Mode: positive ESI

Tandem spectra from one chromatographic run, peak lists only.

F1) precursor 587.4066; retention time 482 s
89.057 999
133.085 876
166.090 331
177.111 411
188.102 638
210.116 608
232.128 457
254.143 372
461.268 337
587.406 311

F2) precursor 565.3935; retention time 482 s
89.058 999
133.084 850
144.076 400
166.089 564
177.111 375
188.102 731
210.115 474
232.129 547
254.142 381
439.252 351

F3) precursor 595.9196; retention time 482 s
89.057 363
133.084 427
177.111 218
232.129 145
461.267 293
565.894 145
587.408 576
587.907 403
588.414 190
595.919 999

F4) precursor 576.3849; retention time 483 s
89.057 20
133.085 24
177.110 17
188.103 9
439.251 10
565.396 23
565.896 17
573.908 36
574.408 30
576.385 999

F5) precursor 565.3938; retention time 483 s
89.057 999
133.084 760
144.075 295
166.089 500
177.110 425
188.103 680
210.116 530
232.129 478
254.142 259
439.753 256

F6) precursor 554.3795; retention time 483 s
89.057 68
133.085 75
155.098 27
177.111 58
199.126 25
221.139 26
543.382 20
551.891 17
552.395 22
554.371 999

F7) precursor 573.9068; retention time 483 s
89.058 392
133.084 424
177.111 314
232.129 183
439.252 272
565.393 663
565.896 479
566.398 189
571.421 227
573.906 999

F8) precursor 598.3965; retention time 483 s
89.057 25
133.085 23
177.112 18
210.117 18
254.142 14
565.391 24
587.913 17
595.921 35
596.419 22
598.397 999

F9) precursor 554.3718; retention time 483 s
89.057 21
133.084 30
177.112 24
199.126 10
417.239 14
543.381 26
543.882 21
551.894 22
552.395 20
554.371 999

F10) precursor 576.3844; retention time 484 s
89.057 13
133.084 15
166.090 8
177.111 9
232.129 8
565.395 17
565.893 15
573.904 27
574.406 20
576.384 999

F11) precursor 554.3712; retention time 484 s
89.057 17
133.084 15
177.111 11
232.132 9
417.239 10
543.381 24
543.882 18
551.893 20
552.396 18
554.371 999

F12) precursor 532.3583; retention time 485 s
89.057 16
133.085 21
166.089 10
177.111 16
188.102 12
395.227 12
521.367 25
521.870 14
529.881 11
532.358 999

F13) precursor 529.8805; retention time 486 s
89.056 854
133.084 559
177.111 492
232.127 417
254.142 418
395.226 611
395.728 432
521.365 999
521.868 970
529.882 842

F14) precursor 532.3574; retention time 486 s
89.058 20
133.084 18
177.112 11
188.104 15
395.226 12
521.365 12
521.866 12
529.872 13
530.396 12
532.357 999

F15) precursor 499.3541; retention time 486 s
85.098 204
89.057 999
133.085 666
144.077 576
166.088 553
177.112 293
188.102 474
210.117 467
232.127 250
373.213 371

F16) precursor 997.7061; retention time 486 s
993.756 19
994.758 7
997.706 999

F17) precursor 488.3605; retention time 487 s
80.051 157
89.057 766
102.066 201
133.085 999
155.098 323
177.113 508
199.125 177
221.139 288
351.203 126
477.340 123

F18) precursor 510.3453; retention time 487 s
89.057 15
133.085 11
166.090 10
177.112 9
188.104 11
210.116 9
373.212 11
499.355 14
499.856 14
510.345 999

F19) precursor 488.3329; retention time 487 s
89.058 41
133.085 41
155.098 17
166.089 8
177.112 32
188.103 8
210.118 9
351.199 12
477.339 9
488.332 999

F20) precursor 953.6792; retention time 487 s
949.731 13
950.728 6
953.679 999

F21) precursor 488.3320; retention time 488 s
89.057 10
133.084 19
155.096 6
166.089 7
177.111 6
232.130 6
351.199 12
477.342 12
477.841 9
488.332 999

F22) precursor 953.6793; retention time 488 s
949.726 14
950.735 7
953.679 999

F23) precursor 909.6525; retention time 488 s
905.699 12
909.653 999

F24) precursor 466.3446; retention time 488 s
89.058 744
102.068 193
124.079 187
133.084 999
146.093 230
155.099 278
177.112 830
199.125 210
221.142 351
243.151 218

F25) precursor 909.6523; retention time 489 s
905.701 17
906.703 8
909.652 999

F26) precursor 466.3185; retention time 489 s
85.098 8
89.057 18
133.085 23
144.076 9
155.098 22
177.113 17
199.124 18
210.119 8
464.435 10
466.318 999

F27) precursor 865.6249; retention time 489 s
861.675 9
862.663 6
865.625 999

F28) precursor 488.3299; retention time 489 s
89.057 22
133.081 16
144.076 12
221.138 13
233.113 33
234.117 11
351.200 11
477.346 14
486.412 11
488.333 999

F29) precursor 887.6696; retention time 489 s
85.098 155
89.057 454
133.084 375
177.113 204
221.137 106
341.341 149
385.367 120
441.273 116
883.610 94
887.667 999

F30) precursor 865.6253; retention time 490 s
861.671 15
862.675 7
865.625 999

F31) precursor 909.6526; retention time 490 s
905.693 12
906.704 7
909.652 999

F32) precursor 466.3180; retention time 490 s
89.055 19
124.076 22
180.136 77
197.143 18
198.163 18
310.309 91
311.312 45
463.426 61
464.433 33
466.319 999

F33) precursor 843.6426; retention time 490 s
89.058 348
133.085 288
177.112 149
221.137 112
309.192 99
341.339 104
385.365 136
397.245 107
591.359 107
843.645 999

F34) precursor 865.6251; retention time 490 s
861.672 15
862.674 7
865.625 999

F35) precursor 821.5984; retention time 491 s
817.642 7
821.599 999

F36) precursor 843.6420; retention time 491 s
89.056 517
133.086 449
177.113 287
184.073 106
221.137 135
265.163 140
309.194 145
839.570 120
840.585 151
843.645 999

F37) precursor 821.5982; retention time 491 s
817.648 13
818.645 5
821.599 999

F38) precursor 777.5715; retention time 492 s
773.619 7
775.534 5
777.571 999

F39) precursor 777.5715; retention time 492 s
773.627 7
777.572 999

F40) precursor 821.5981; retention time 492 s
817.641 11
819.570 5
821.598 999

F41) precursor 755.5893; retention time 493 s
85.098 93
89.058 331
133.084 464
177.111 262
221.137 138
341.341 260
385.369 201
503.297 100
753.545 87
755.591 999

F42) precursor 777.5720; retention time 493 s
773.619 10
777.572 999

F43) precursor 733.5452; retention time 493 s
731.474 14
733.545 999

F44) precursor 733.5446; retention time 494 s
731.469 28
733.545 999

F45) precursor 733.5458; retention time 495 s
249.107 6
730.980 5
731.470 62
733.544 999

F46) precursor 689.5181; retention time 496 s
689.519 999

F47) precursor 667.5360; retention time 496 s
89.057 603
133.085 639
134.089 121
177.109 461
184.072 111
221.138 137
415.252 184
664.444 228
665.450 164
667.536 999

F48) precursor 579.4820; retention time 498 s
85.099 158
89.057 503
133.085 999
177.111 319
327.201 395
341.338 164
576.385 110
577.403 99
577.552 104
579.484 825

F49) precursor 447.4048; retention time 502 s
85.099 62
89.058 598
107.068 91
133.084 319
134.086 50
177.109 121
195.121 604
253.287 90
341.338 50
447.405 999

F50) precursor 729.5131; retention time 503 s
185.091 37
401.232 35
459.271 36
627.086 39
723.542 36
725.546 36
726.509 39
727.504 123
727.560 58
729.518 999

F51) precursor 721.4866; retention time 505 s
113.094 45
131.082 48
175.133 65
290.189 45
451.354 53
533.384 61
717.480 75
718.481 97
719.506 237
721.497 999

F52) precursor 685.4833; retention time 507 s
157.091 54
227.125 67
273.171 43
359.208 45
617.399 40
683.441 53
683.481 103
683.515 130
683.950 42
685.487 999

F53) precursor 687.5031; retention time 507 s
282.262 35
326.965 37
361.256 58
375.218 43
385.233 58
684.462 74
684.514 65
684.529 81
685.486 710
687.503 999

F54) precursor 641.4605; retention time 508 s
157.090 18
229.194 16
245.136 20
638.424 41
638.462 34
638.503 32
639.435 16
639.515 28
639.959 16
641.462 999

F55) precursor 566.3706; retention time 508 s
213.148 46
282.276 80
283.280 52
310.314 63
311.252 46
441.316 52
563.366 135
563.432 59
564.369 53
566.370 999

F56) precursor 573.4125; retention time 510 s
213.164 54
281.299 82
317.125 66
317.173 999
318.171 244
319.182 54
570.457 71
571.357 58
571.419 388
573.413 882

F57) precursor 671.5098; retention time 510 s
125.095 420
171.102 513
227.126 409
369.223 789
387.236 739
511.396 657
653.502 999
654.520 430
668.500 375
669.475 949

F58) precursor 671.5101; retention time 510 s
227.126 389
341.305 274
369.226 532
387.236 831
388.247 215
483.415 347
511.398 361
653.503 859
669.501 999
671.511 725

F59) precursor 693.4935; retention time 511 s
144.078 89
172.108 113
267.122 121
291.188 91
409.217 95
533.391 89
689.503 104
690.484 87
691.509 381
693.490 999

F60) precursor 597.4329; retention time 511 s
107.074 23
145.102 33
246.138 25
282.281 59
317.168 31
318.176 40
594.463 38
595.433 55
595.539 29
597.434 999

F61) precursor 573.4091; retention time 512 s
79.061 80
99.084 90
133.087 130
199.169 302
227.204 97
266.257 85
317.173 787
318.179 197
571.454 999
573.413 994

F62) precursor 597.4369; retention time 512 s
170.117 37
223.014 38
282.282 108
317.168 69
411.362 37
579.544 91
594.468 41
595.460 64
595.544 96
597.433 999

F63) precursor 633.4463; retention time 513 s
89.055 39
131.079 42
133.088 39
211.100 100
311.296 67
445.334 58
630.452 70
631.398 44
631.454 149
633.451 999

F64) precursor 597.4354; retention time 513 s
282.280 339
310.305 123
317.174 294
341.291 175
351.252 133
594.525 137
595.422 127
595.472 147
595.542 506
597.439 999

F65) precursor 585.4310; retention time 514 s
113.065 96
217.187 82
305.186 80
389.259 75
558.015 110
582.461 157
583.388 110
583.452 192
583.504 84
585.431 999

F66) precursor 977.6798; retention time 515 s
203.139 77
227.147 50
227.200 68
389.259 53
973.730 82
974.717 52
975.622 68
975.660 60
975.711 95
977.680 999

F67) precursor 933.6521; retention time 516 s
159.105 27
227.197 36
228.208 62
341.330 28
442.417 29
790.101 31
929.710 74
930.718 35
931.624 30
933.652 999

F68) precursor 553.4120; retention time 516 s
157.116 103
251.117 165
396.368 152
418.341 136
506.482 178
535.448 236
549.621 94
550.620 181
551.433 259
553.410 999

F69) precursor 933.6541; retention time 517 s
227.202 32
434.242 12
898.896 14
929.613 24
929.705 20
930.559 13
930.704 25
931.568 31
931.649 38
933.650 999

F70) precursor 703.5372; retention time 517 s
145.100 53
184.072 57
388.238 50
699.486 49
699.971 57
700.440 75
700.502 96
701.499 167
701.557 49
703.533 999

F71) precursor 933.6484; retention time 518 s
157.119 102
166.128 45
233.166 56
595.010 69
929.580 62
929.660 82
930.676 66
931.609 121
931.650 98
933.655 999

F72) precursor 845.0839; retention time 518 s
117.086 107
184.070 141
841.553 131
841.606 185
842.107 81
842.589 86
842.629 83
842.751 81
843.574 340
845.083 999

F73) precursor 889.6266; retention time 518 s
161.109 19
184.071 20
227.199 61
307.200 21
689.446 26
885.657 37
886.627 31
887.566 27
887.641 66
889.623 999

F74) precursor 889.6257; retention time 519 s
227.203 33
271.269 11
359.174 12
478.851 12
631.422 19
885.643 27
886.655 21
887.591 24
887.653 24
889.627 999

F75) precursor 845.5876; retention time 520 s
101.095 39
108.081 44
184.071 48
842.567 82
842.626 52
843.108 76
843.529 41
843.583 224
844.081 138
845.594 999

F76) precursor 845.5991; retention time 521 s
184.070 23
645.411 32
841.586 20
841.640 15
842.110 23
842.599 25
843.576 69
843.638 28
844.070 57
845.595 999

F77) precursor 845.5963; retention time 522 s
385.255 20
759.018 17
841.586 28
842.098 30
842.572 42
842.710 18
843.114 49
843.589 91
844.087 61
845.599 999

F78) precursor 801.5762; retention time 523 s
113.092 34
227.123 41
267.119 44
301.871 36
517.319 31
797.227 34
798.574 62
799.517 50
799.558 53
801.575 999

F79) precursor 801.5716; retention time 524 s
117.065 9
184.071 11
227.204 14
601.388 9
797.603 13
798.571 12
798.617 11
799.532 18
799.569 19
801.571 999

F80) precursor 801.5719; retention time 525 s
347.988 16
601.393 35
797.544 25
797.596 19
798.508 35
798.562 31
798.657 28
799.496 20
799.569 34
801.570 999

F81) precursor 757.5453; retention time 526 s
161.124 18
184.073 18
227.196 27
237.187 17
411.373 20
557.366 33
755.517 42
755.555 48
755.606 33
757.545 999

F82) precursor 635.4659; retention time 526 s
211.095 141
282.281 164
327.252 125
365.178 169
521.313 220
617.458 551
618.457 392
619.463 128
633.451 999
635.469 997

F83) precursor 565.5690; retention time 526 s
281.294 218
282.277 829
310.311 999
311.307 125
327.337 234
562.412 181
563.371 290
563.417 229
563.558 135
565.569 513

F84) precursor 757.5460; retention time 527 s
115.073 9
184.073 9
227.200 8
228.205 12
547.384 8
698.795 11
753.592 17
754.542 11
755.507 22
757.544 999

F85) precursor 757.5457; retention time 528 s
117.087 22
233.175 17
403.204 18
427.361 22
557.372 17
601.455 15
754.498 20
755.521 51
755.597 20
757.543 999

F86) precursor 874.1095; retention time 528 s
159.121 62
175.130 96
233.174 136
302.206 96
707.488 110
870.640 65
871.630 140
871.681 112
872.597 215
874.106 999

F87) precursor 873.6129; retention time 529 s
115.074 63
117.092 57
233.179 63
635.450 54
869.617 85
869.661 52
870.612 124
871.589 116
871.635 227
873.604 999

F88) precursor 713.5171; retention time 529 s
89.060 18
115.074 17
175.128 19
178.084 14
654.174 17
709.457 15
710.522 20
711.478 15
711.543 29
713.518 999

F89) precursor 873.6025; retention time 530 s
117.089 61
157.123 64
239.158 51
679.455 48
811.512 57
869.594 72
871.596 72
871.650 79
871.698 46
873.604 999

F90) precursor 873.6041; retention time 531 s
217.087 51
302.210 54
331.236 49
614.925 68
621.418 51
816.609 49
869.631 81
870.597 56
870.667 72
873.607 999

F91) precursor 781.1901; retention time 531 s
175.132 155
285.007 128
355.064 171
357.083 174
372.100 158
373.104 168
777.584 151
778.555 207
778.599 128
781.184 999

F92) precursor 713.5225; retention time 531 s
130.105 491
255.150 507
279.138 491
307.198 571
488.373 571
657.883 491
710.227 523
710.458 872
711.450 650
711.532 999

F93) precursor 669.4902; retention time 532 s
115.064 50
142.979 42
166.123 46
233.169 51
397.279 45
425.362 49
667.344 50
667.405 58
667.477 129
669.492 999

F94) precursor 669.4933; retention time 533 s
163.077 15
246.159 12
267.832 12
273.188 12
415.261 13
631.433 17
644.005 12
666.438 15
667.498 29
669.493 999

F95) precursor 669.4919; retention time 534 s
117.091 28
165.089 21
177.111 30
186.126 31
292.185 21
412.367 31
666.434 51
666.494 46
667.458 41
669.491 999

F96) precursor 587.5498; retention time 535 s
227.890 105
282.280 114
291.232 91
330.219 112
393.969 112
475.976 105
558.015 310
585.471 436
586.049 296
587.548 999

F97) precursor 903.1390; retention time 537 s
161.094 825
233.174 717
291.219 869
360.243 695
491.086 738
866.561 782
885.878 717
899.609 869
899.682 977
900.727 999

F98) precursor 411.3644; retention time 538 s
122.110 53
123.117 51
183.056 54
187.162 53
269.158 64
393.359 113
409.176 71
409.237 56
409.389 88
411.359 999

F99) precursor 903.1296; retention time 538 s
98.067 66
224.175 72
233.169 78
272.149 64
458.148 66
551.490 64
862.283 68
900.645 82
901.622 189
903.131 999

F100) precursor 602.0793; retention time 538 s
108.085 85
115.072 67
175.107 72
215.146 129
255.239 67
317.169 184
411.365 999
412.366 226
413.382 75
505.330 78

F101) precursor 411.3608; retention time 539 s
83.084 53
161.097 59
164.078 42
229.051 45
229.160 46
244.070 54
345.319 48
409.229 49
409.384 76
411.363 999

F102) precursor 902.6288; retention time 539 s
175.131 61
283.265 68
284.206 92
295.205 65
592.412 59
886.316 67
898.675 58
899.662 70
900.658 68
902.627 999

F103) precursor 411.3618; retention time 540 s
81.069 27
135.123 23
147.118 35
157.097 26
159.115 29
393.352 28
396.415 31
409.242 25
409.343 35
411.362 999

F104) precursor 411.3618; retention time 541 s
105.065 44
157.102 37
203.187 38
246.172 46
309.695 37
353.334 44
409.089 37
409.244 41
409.383 46
411.363 999

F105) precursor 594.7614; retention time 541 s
97.062 171
108.084 284
117.086 204
175.132 177
273.180 118
278.219 121
302.202 148
310.306 133
321.249 115
411.363 999

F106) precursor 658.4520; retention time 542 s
115.077 112
117.089 209
137.103 126
175.135 150
191.129 138
244.162 204
401.229 356
403.254 129
655.521 189
658.448 999

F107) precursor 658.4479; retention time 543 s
108.085 93
117.087 91
186.121 95
196.140 80
273.183 107
385.240 84
401.231 102
403.239 80
655.340 78
658.446 999

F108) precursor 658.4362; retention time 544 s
99.076 397
108.089 554
233.194 385
234.181 421
235.167 349
291.197 385
367.268 397
403.240 999
447.287 385
627.685 385

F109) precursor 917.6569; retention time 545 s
81.029 124
207.028 117
305.137 134
565.972 127
677.967 148
789.988 261
914.645 261
914.708 127
915.620 117
917.662 999

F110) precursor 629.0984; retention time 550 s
117.088 116
130.097 95
149.132 91
175.137 149
190.900 177
210.114 91
251.180 121
385.123 98
491.313 102
629.094 999

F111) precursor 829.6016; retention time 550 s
264.180 45
283.255 49
518.299 48
814.528 68
825.578 79
825.636 55
827.543 47
827.603 47
827.707 76
829.606 999

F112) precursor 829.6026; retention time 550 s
177.116 60
259.170 53
283.261 106
375.169 58
401.256 51
569.361 85
628.078 56
699.996 55
827.617 141
829.604 999

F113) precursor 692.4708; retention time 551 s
133.095 163
145.101 112
175.133 157
233.170 133
248.174 115
358.817 124
689.512 193
690.396 178
690.462 148
692.467 999

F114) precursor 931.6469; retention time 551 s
182.197 65
186.126 53
263.127 56
562.368 53
591.278 58
597.381 56
928.465 86
929.165 58
930.131 84
931.650 999

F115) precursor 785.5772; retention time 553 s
117.090 73
200.126 58
244.165 83
309.222 55
399.311 50
474.789 50
781.513 53
782.298 53
783.569 87
785.576 999

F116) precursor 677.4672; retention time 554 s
108.083 935
166.094 539
166.124 539
215.148 523
321.225 539
330.715 587
391.243 999
411.363 650
674.959 745
675.491 571

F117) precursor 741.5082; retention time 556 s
87.039 640
89.052 679
101.059 980
117.085 740
217.052 700
305.172 660
485.282 999
738.612 679
739.175 679
739.470 899

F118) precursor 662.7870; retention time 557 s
81.062 172
108.085 321
117.087 167
199.128 185
266.184 167
447.292 158
485.283 154
495.258 189
659.461 189
662.785 999
